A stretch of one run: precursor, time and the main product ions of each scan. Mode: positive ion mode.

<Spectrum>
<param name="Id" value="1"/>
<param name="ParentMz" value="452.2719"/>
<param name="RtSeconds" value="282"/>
<Mz>311.245 144.057 280.248 105.043 312.252 310.225 228.177 450.381 319.214 450.334 154.991 121.075 450.257 98.956 326.195 135.090 97.070 137.108 184.055 185.082 237.204 179.123</Mz>
<I>100 30 18 17 15 12 11 10 9 9 8 7 7 7 7 6 6 6 6 5 5 5</I>
</Spectrum>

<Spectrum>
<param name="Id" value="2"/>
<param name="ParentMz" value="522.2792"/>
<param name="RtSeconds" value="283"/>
<Mz>337.263 338.267 172.999 350.257 263.222 154.987 88.009 98.955 339.271 264.224 351.266 245.209 123.091 95.056</Mz>
<I>100 22 12 12 11 10 7 5 4 4 4 4 3 3</I>
</Spectrum>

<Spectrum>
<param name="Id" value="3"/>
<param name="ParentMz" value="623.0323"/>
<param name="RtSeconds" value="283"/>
<Mz>623.031 540.003 337.262 186.056 477.984 558.017 475.991 393.965 338.267 621.298 285.020 415.966 413.969 455.982 323.244 220.019 541.010 331.943 351.950 187.058 457.223 168.043</Mz>
<I>100 85 62 45 31 27 20 17 14 13 13 12 11 10 9 8 8 7 7 7 7 7</I>
</Spectrum>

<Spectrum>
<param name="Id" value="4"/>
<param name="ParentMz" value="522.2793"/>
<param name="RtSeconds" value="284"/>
<Mz>337.263 338.266 172.999 154.987 350.259 263.222 98.955 88.009 95.056 245.210 106.022 109.073 81.039 351.263 339.269</Mz>
<I>100 26 15 14 13 12 8 7 5 5 4 4 3 3 3</I>
</Spectrum>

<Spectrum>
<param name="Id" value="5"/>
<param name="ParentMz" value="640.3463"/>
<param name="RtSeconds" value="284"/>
<Mz>337.263 556.300 188.071 338.265 538.288 140.046 557.303 122.034 152.047 220.019 206.083 294.060 539.294 170.059 586.312 604.326 594.409 189.074</Mz>
<I>100 33 27 22 14 13 10 10 9 8 7 7 6 6 4 4 3 3</I>
</Spectrum>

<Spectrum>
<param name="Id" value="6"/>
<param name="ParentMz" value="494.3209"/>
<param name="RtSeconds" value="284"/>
<Mz>184.053 405.253 104.078 406.254 494.321 492.327 86.067 389.255 185.057 491.319 311.249 144.056 124.973 476.310</Mz>
<I>100 57 27 14 13 10 7 7 6 6 5 4 4 3</I>
</Spectrum>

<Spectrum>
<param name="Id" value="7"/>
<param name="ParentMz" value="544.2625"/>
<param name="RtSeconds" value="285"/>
<Mz>457.226 337.263 473.193 207.979 544.262 458.230 439.217 194.983 338.267 120.939 474.198 440.219 455.181 176.970 377.260 459.232 189.967 359.243</Mz>
<I>100 52 39 29 28 26 22 16 14 11 11 8 8 7 6 4 3 3</I>
</Spectrum>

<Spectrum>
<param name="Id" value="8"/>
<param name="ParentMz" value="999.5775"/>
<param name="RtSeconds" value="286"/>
<Mz>337.263 338.267 478.287 522.252 479.292</Mz>
<I>100 23 14 6 4</I>
</Spectrum>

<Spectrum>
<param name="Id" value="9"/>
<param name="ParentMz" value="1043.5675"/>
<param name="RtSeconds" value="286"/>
<Mz>337.263 520.337 184.054 566.242 521.337 522.265 542.320 338.269 263.223 500.268 523.284 479.210 417.235 473.202 478.294 457.223 106.022 154.986 660.307 522.344 543.316 230.072</Mz>
<I>100 63 45 37 24 22 21 18 16 13 12 11 10 10 9 8 8 8 7 6 6 5</I>
</Spectrum>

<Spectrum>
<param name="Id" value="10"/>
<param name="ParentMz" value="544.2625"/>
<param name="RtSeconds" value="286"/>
<Mz>146.958 483.244 337.263 542.319 457.227 338.266 484.248 359.245 207.978 542.403 439.217 541.399 184.053 86.067 473.190 164.972 458.231 544.260 485.250 109.073</Mz>
<I>100 77 70 27 26 17 14 8 7 6 6 6 5 5 5 5 5 4 4 3</I>
</Spectrum>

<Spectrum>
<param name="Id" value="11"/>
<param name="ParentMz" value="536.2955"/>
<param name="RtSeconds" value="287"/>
<Mz>102.026 337.263 184.053 338.267 103.030 120.040 364.276 104.079 95.056 240.083 105.042 533.366 144.056 473.194</Mz>
<I>100 72 17 16 8 7 7 6 5 4 4 3 3 3</I>
</Spectrum>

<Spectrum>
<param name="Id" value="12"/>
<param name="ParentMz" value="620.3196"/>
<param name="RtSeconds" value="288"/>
<Mz>186.056 337.263 540.004 168.044 187.059 338.267 477.984 556.302 558.015 122.034 140.046 220.018 538.289 475.987 294.062</Mz>
<I>100 28 18 15 10 8 8 6 5 5 4 4 4 4 3</I>
</Spectrum>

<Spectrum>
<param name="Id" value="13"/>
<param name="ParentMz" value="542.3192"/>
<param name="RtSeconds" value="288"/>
<Mz>146.958 337.263 483.243 542.319 338.266 484.245 86.066 457.227 359.245 184.052 540.351 81.039 485.253 109.073 123.091 339.271</Mz>
<I>100 67 58 19 19 16 7 6 6 6 5 4 4 4 4 3</I>
</Spectrum>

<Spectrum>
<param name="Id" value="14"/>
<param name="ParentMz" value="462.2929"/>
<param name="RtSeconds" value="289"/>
<Mz>182.037 337.263 165.009 126.006 164.025 338.267 108.976 444.284 183.040 136.973 81.038 95.056 107.993 340.274</Mz>
<I>100 30 13 12 10 8 7 7 6 5 4 4 3 3</I>
</Spectrum>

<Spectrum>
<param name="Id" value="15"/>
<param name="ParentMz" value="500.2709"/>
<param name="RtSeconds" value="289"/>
<Mz>457.227 473.192 337.263 458.230 439.216 194.983 474.196 500.270 455.181 120.940 338.266 377.258 440.220 459.233 337.194 176.971 359.244</Mz>
<I>100 35 27 24 14 13 11 10 10 8 7 7 4 4 4 3 3</I>
</Spectrum>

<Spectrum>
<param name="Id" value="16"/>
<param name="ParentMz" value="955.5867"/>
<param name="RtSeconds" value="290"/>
<Mz>337.263 478.287 460.276 479.291 338.266 520.336 542.320 461.281 306.267 263.223 216.045 417.233 480.293 521.339 339.271</Mz>
<I>100 95 28 24 23 13 8 6 6 5 5 5 5 4 3</I>
</Spectrum>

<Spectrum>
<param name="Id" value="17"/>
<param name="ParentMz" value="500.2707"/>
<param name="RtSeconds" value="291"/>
<Mz>457.227 458.229 337.265 439.216 194.983 120.939 377.257 500.271 168.056 498.333 497.364 338.264 440.219 236.132 385.276 228.178 459.230 185.077 145.970 237.138 473.189 359.248</Mz>
<I>100 37 27 15 15 11 10 10 9 8 8 7 6 5 4 4 4 4 3 3 3 3</I>
</Spectrum>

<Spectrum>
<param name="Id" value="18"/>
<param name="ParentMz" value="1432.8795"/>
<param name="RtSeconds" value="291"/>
<Mz>520.337 542.319 104.079 521.338 543.323 1061.660 483.243 1062.664 184.054 1063.690 1039.680 522.350 544.320 484.249 623.437</Mz>
<I>100 67 37 35 27 16 14 10 10 5 4 4 4 4 3</I>
</Spectrum>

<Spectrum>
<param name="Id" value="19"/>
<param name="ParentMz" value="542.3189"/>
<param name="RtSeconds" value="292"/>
<Mz>483.243 104.079 484.246 146.958 542.318 337.263 86.066 485.250 338.267 502.327</Mz>
<I>100 38 28 19 15 11 6 4 3 3</I>
</Spectrum>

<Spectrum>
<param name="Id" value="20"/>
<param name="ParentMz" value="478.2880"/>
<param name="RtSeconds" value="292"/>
<Mz>337.263 338.268 244.154 306.268 313.263 321.231 95.055 263.221 105.041 154.987 81.038 307.270 123.091 144.057 137.107 172.998 123.054 216.047 135.091 149.110 98.956 109.073</Mz>
<I>100 25 20 16 8 7 6 5 5 5 5 5 4 4 4 4 3 3 3 3 3 3</I>
</Spectrum>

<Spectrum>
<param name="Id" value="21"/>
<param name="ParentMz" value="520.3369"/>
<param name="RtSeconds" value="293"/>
<Mz>184.053 104.079 431.270 520.336 124.974 185.056 86.066 432.274 502.324 337.263 518.342</Mz>
<I>100 24 19 13 7 6 6 5 4 4 3</I>
</Spectrum>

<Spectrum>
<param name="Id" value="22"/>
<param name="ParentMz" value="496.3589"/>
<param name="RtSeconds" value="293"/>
<Mz>236.132 496.359 407.270 478.347 313.262 237.136 408.272 494.340 391.274 144.077 479.351 465.277 457.226</Mz>
<I>100 81 46 13 13 13 10 7 7 6 5 4 3</I>
</Spectrum>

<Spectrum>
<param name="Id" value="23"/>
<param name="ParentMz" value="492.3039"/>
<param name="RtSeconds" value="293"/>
<Mz>236.132 407.269 478.347 337.262 391.275 408.274 154.986 237.134 465.276 144.076 184.055</Mz>
<I>100 67 17 16 14 12 6 6 3 3 3</I>
</Spectrum>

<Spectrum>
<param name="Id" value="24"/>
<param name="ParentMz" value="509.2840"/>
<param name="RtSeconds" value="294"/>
<Mz>337.263 419.271 338.268 184.053 420.274 72.049 104.079 506.345 403.272 154.987 95.057 109.073 105.044 507.348 123.090 107.058 170.036 98.955 245.212 172.999 185.056 81.040</Mz>
<I>100 51 35 33 29 15 12 10 9 8 6 6 6 6 5 5 5 4 4 4 4 4</I>
</Spectrum>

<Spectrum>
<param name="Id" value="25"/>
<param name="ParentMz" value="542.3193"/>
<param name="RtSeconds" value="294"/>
<Mz>483.244 104.079 484.248 337.263 146.958 542.316 184.053 186.086 457.229 458.232 207.032 540.386 540.344 338.269 120.939 447.175 485.244 132.075 86.066 484.361 448.178 109.048</Mz>
<I>100 31 25 20 19 16 13 10 10 7 7 7 7 5 5 5 5 5 4 4 4 4</I>
</Spectrum>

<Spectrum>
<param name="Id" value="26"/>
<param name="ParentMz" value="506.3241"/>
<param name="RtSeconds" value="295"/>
<Mz>419.270 337.264 184.053 420.274 72.049 403.274 338.266 170.037 104.081 421.274 447.176 81.038 105.042 86.066 119.059 95.055</Mz>
<I>100 64 31 28 28 13 12 8 8 7 5 4 4 4 3 3</I>
</Spectrum>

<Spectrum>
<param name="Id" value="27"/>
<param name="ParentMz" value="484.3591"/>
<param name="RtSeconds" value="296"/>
<Mz>236.133 484.357 144.056 237.136 481.378 467.344 466.357 105.043 140.045 482.377 185.072 481.292 465.314 81.040 163.052 464.376 373.204 89.010 109.074 324.247 393.281 249.176</Mz>
<I>100 87 26 23 13 12 12 11 9 9 8 8 7 7 6 6 6 6 6 5 5 5</I>
</Spectrum>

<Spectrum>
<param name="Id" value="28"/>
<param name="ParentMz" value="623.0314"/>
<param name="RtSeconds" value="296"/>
<Mz>623.031 540.004 477.985 558.014 393.964 455.981 475.991 413.971 331.941 415.965 541.008 351.950 289.931 457.977 353.945 290.915 269.924 287.933 333.935 559.016</Mz>
<I>100 83 37 30 23 20 18 14 12 11 10 9 6 6 5 5 5 5 4 4</I>
</Spectrum>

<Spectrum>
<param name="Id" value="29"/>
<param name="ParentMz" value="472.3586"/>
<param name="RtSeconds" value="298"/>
<Mz>236.133 472.358 454.347 237.136 144.078 455.351</Mz>
<I>100 66 16 12 6 4</I>
</Spectrum>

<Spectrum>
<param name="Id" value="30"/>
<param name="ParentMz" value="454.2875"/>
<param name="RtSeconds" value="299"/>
<Mz>337.264 313.261 314.264 282.265 338.267 95.056 144.056 154.987 109.072 335.173 263.222 317.165 353.195 120.941 133.076 81.040 194.982 98.956 105.042 172.997 283.272 121.077</Mz>
<I>100 100 20 16 15 14 12 12 11 9 8 8 7 7 6 6 6 6 4 4 4 3</I>
</Spectrum>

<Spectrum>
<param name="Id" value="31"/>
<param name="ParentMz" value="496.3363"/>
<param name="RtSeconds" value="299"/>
<Mz>184.053 104.079 496.335 407.270 124.973 185.056 86.066 337.262 313.261 478.327</Mz>
<I>100 24 13 7 6 6 5 5 4 3</I>
</Spectrum>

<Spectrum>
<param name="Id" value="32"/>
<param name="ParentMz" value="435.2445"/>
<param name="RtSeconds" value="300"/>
<Mz>337.263 338.266 98.955 95.056 154.987 263.222 109.073 81.039 245.210 133.076 172.999 123.090 161.110 147.094 135.093 121.075 163.126 119.059 264.225 137.107 149.108 105.041</Mz>
<I>100 25 18 13 13 12 12 8 7 7 7 6 6 5 4 4 4 4 4 4 4 4</I>
</Spectrum>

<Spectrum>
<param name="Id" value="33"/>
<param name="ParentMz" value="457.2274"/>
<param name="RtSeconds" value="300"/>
<Mz>337.263 338.266 120.940 455.395 457.227 359.246 95.056 194.984 81.039 109.075 133.076 144.057 123.090 339.270 263.223 147.094 107.058 161.109 121.075 105.042</Mz>
<I>100 22 21 17 15 10 9 9 8 7 6 6 5 5 5 4 4 4 4 3</I>
</Spectrum>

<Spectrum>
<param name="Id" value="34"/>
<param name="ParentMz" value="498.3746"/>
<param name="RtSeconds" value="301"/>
<Mz>236.132 498.375 237.136 480.363 481.367 144.078</Mz>
<I>100 52 12 11 4 4</I>
</Spectrum>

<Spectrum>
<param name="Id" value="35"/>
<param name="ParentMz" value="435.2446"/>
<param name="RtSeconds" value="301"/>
<Mz>337.263 154.987 98.955 338.266 263.222 95.056 245.210 172.999 109.074 81.039 264.225 147.093 133.076 121.075 161.110 119.059 123.090 93.041 175.127 163.126 135.091 149.109</Mz>
<I>100 43 28 25 23 15 11 11 10 9 7 7 6 6 6 6 5 5 5 5 5 4</I>
</Spectrum>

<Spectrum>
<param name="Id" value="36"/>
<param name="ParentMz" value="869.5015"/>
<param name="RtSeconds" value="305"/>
<Mz>337.263 263.222 154.987 338.266 245.211 417.233 172.999 264.226 98.955 246.214 339.268 418.236 520.360 163.126</Mz>
<I>100 57 47 22 17 14 12 11 7 5 4 4 4 3</I>
</Spectrum>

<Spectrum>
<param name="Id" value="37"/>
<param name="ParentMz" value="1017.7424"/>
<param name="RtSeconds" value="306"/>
<Mz>520.358 521.361 433.287 522.358 417.291 434.290 1017.742</Mz>
<I>100 29 17 12 5 4 3</I>
</Spectrum>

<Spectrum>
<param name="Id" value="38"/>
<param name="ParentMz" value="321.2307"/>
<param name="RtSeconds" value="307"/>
<Mz>179.122 123.054 321.232 265.165 180.125 109.037 135.055 266.167 124.057</Mz>
<I>100 41 23 21 8 8 6 4 4</I>
</Spectrum>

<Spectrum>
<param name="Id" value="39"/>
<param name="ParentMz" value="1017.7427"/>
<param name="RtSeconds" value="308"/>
<Mz>520.357 521.361 433.287 522.358 434.291 417.289</Mz>
<I>100 32 27 12 7 6</I>
</Spectrum>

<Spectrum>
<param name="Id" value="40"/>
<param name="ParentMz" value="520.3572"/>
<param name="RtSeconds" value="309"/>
<Mz>433.286 434.289 520.355 184.053 417.290 104.079 418.293 435.294 461.279</Mz>
<I>100 28 21 17 14 5 5 4 3</I>
</Spectrum>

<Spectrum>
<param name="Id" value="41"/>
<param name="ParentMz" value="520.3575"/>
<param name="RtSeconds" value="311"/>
<Mz>433.286 184.053 434.290 520.357 417.290 104.078 418.294 435.295 337.262 461.279</Mz>
<I>100 32 31 18 13 9 5 5 3 3</I>
</Spectrum>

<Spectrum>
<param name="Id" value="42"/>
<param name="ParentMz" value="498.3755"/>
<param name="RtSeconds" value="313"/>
<Mz>236.133 498.375 495.390 496.395 480.361 237.136 144.077 481.367</Mz>
<I>100 94 39 18 16 14 7 6</I>
</Spectrum>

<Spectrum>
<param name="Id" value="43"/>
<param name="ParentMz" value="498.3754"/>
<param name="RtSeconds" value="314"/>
<Mz>236.132 498.375 480.363 237.136 495.389 481.371 496.393 144.077 337.263 495.434 105.043</Mz>
<I>100 87 17 12 9 7 6 5 4 4 3</I>
</Spectrum>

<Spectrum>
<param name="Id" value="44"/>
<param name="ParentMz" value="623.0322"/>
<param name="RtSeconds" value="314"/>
<Mz>623.031 540.003 477.984 558.015 393.963 475.987 415.965 455.983 413.970 541.007 331.941 351.951 457.974 353.944 290.911 478.977</Mz>
<I>100 87 29 23 21 18 14 13 11 9 8 7 7 4 4 4</I>
</Spectrum>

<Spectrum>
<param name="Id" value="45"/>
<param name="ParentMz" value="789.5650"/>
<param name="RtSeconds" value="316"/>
<Mz>406.267 407.269 351.240 496.353 420.281 349.225 408.265 396.275 458.231 343.210 337.260 457.228 352.239 375.242 465.302 412.274 459.236 466.282 409.279 173.097 155.088</Mz>
<I>100 34 20 13 11 10 9 6 6 6 6 6 5 4 4 4 4 3 3 3 3</I>
</Spectrum>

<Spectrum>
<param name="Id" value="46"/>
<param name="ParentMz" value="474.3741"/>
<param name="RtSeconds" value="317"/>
<Mz>236.133 474.374 456.363 237.137 144.078 471.394 457.366</Mz>
<I>100 65 13 11 6 4 4</I>
</Spectrum>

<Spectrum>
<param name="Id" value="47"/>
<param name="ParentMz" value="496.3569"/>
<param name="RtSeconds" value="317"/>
<Mz>409.286 236.133 410.288 496.357 393.288 353.295 482.380 480.366 237.138 411.292 186.085 394.296 356.288</Mz>
<I>100 92 22 17 14 8 7 6 5 4 4 4 3</I>
</Spectrum>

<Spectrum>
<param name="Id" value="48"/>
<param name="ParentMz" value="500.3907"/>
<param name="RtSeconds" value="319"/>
<Mz>236.133 500.391 498.375 237.136 482.381 480.363 144.078 483.381</Mz>
<I>100 31 18 9 7 3 3 3</I>
</Spectrum>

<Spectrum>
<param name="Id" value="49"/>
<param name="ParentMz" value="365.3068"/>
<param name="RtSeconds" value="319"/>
<Mz>86.029 88.083 85.045 67.022 307.252 363.294 107.056 135.089 105.043 131.063 308.251 161.107 87.033 81.038 71.054 148.999 96.060</Mz>
<I>100 19 14 9 9 6 5 5 5 5 5 5 4 4 4 4 4</I>
</Spectrum>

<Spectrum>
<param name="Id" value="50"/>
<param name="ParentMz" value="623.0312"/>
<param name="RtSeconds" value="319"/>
<Mz>623.031 540.004 477.984 558.015 393.965 475.990 455.983 331.943 415.966 541.005 351.952 413.967 289.930 291.924 457.978</Mz>
<I>100 84 27 23 17 17 14 11 10 10 8 7 4 4 4</I>
</Spectrum>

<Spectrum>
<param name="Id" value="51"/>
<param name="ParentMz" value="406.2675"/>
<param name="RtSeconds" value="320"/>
<Mz>406.267 342.266 343.270 391.243 192.116 258.167 136.048 315.242 286.200 108.014 164.082 392.248 204.117 122.032 205.125 123.039 150.065 272.185 178.099 95.006</Mz>
<I>100 46 11 9 6 6 5 4 3 3 3 2 2 2 2 2 2 1 1 1</I>
</Spectrum>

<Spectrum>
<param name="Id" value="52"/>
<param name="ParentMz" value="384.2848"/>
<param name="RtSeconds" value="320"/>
<Mz>320.283 105.009 321.286 122.037</Mz>
<I>100 24 22 6</I>
</Spectrum>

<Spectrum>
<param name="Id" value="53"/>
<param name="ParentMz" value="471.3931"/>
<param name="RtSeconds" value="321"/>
<Mz>320.283 321.287 105.009 122.037 384.284 322.288</Mz>
<I>100 29 16 12 8 3</I>
</Spectrum>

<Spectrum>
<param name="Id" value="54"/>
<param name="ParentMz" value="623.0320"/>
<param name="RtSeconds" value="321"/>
<Mz>623.032 540.004 477.985 558.015 393.963 475.988 455.983 331.941 415.965 541.006 413.971 457.974 351.949</Mz>
<I>100 80 28 26 16 13 11 9 8 8 8 7 5</I>
</Spectrum>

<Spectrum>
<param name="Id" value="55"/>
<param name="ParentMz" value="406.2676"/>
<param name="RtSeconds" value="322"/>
<Mz>406.267 342.265 391.245 341.195 105.043 343.270 192.119 258.164 315.252 286.198 204.120 287.204 136.048 342.201 319.193 404.253 173.110 393.238 303.218 301.192 218.131 108.014</Mz>
<I>100 83 20 19 16 14 12 10 9 7 7 6 6 5 5 5 5 4 4 4 4 4</I>
</Spectrum>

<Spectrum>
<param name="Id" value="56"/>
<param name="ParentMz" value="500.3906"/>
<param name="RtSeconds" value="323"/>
<Mz>236.133 500.391 482.379 237.136 144.077 483.381 498.375</Mz>
<I>100 70 14 12 5 5 4</I>
</Spectrum>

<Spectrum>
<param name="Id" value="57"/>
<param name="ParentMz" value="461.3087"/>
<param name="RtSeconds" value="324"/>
<Mz>461.308 339.279 349.177 459.243 459.422 274.204 360.248 350.183 338.271 83.053 244.154 321.229 194.984 340.286 459.304 458.223 361.262 135.092 379.272 120.939 441.232 183.023</Mz>
<I>100 11 9 8 4 4 3 3 3 2 2 2 2 2 2 2 2 2 2 1 1 1</I>
</Spectrum>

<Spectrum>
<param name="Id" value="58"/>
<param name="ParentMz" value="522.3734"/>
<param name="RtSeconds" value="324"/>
<Mz>435.302 436.307 522.371 184.053 433.286 419.307 420.310 437.307 520.358 104.077 434.288 337.261</Mz>
<I>100 27 17 15 14 12 5 5 5 4 4 3</I>
</Spectrum>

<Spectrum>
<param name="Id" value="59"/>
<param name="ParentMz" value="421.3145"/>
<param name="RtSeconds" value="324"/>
<Mz>144.056 235.153 154.988 145.060 105.042 419.268 419.337 149.108 121.072 421.312 173.074 138.077 98.953 304.037</Mz>
<I>100 16 13 10 9 7 6 4 4 4 4 3 3 3</I>
</Spectrum>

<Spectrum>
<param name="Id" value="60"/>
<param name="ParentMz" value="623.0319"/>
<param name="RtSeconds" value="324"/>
<Mz>623.032 540.004 477.984 558.014 393.963 475.988 455.982 415.967 413.971 541.005 331.944 351.948 289.931</Mz>
<I>100 86 38 25 20 18 16 13 10 9 7 7 5</I>
</Spectrum>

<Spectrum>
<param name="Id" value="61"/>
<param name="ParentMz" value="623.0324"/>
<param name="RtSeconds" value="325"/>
<Mz>540.004 623.032 477.986 558.013 475.990 393.962 455.984 413.969 331.946 541.005 289.929 415.965 351.951 337.260 125.965 478.984 353.944 290.914 457.975 329.951 349.952</Mz>
<I>100 96 31 29 23 20 18 13 9 8 8 7 7 6 5 5 5 5 5 4 4</I>
</Spectrum>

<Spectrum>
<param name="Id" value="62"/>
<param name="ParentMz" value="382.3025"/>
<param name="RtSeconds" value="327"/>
<Mz>105.042 95.055 320.281 93.040 109.071 106.046 122.069 230.173 137.070 117.043 219.195 163.127 130.025 149.071 135.058 88.081 89.010 107.056 130.981 147.092 120.052</Mz>
<I>100 18 14 12 9 8 8 7 6 6 6 5 5 5 5 4 4 4 4 4 4</I>
</Spectrum>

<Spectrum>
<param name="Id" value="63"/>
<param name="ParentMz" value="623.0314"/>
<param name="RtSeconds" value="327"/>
<Mz>623.031 540.003 477.984 558.015 475.989 455.982 393.961 413.967 415.965 331.945 541.008 351.949 289.930 353.943 457.979 291.135</Mz>
<I>100 85 36 29 21 16 16 13 10 8 7 6 5 4 4 4</I>
</Spectrum>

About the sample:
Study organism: Several mushrooms species
Instrument: impact HD
Study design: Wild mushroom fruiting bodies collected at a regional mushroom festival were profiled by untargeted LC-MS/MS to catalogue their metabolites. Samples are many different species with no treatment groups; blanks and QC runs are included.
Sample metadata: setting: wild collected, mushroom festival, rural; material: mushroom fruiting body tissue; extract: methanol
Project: Mount Pisgah Mushrooms 2019 Samples
Keywords: Mushrooms, Mount Pisgah
Repository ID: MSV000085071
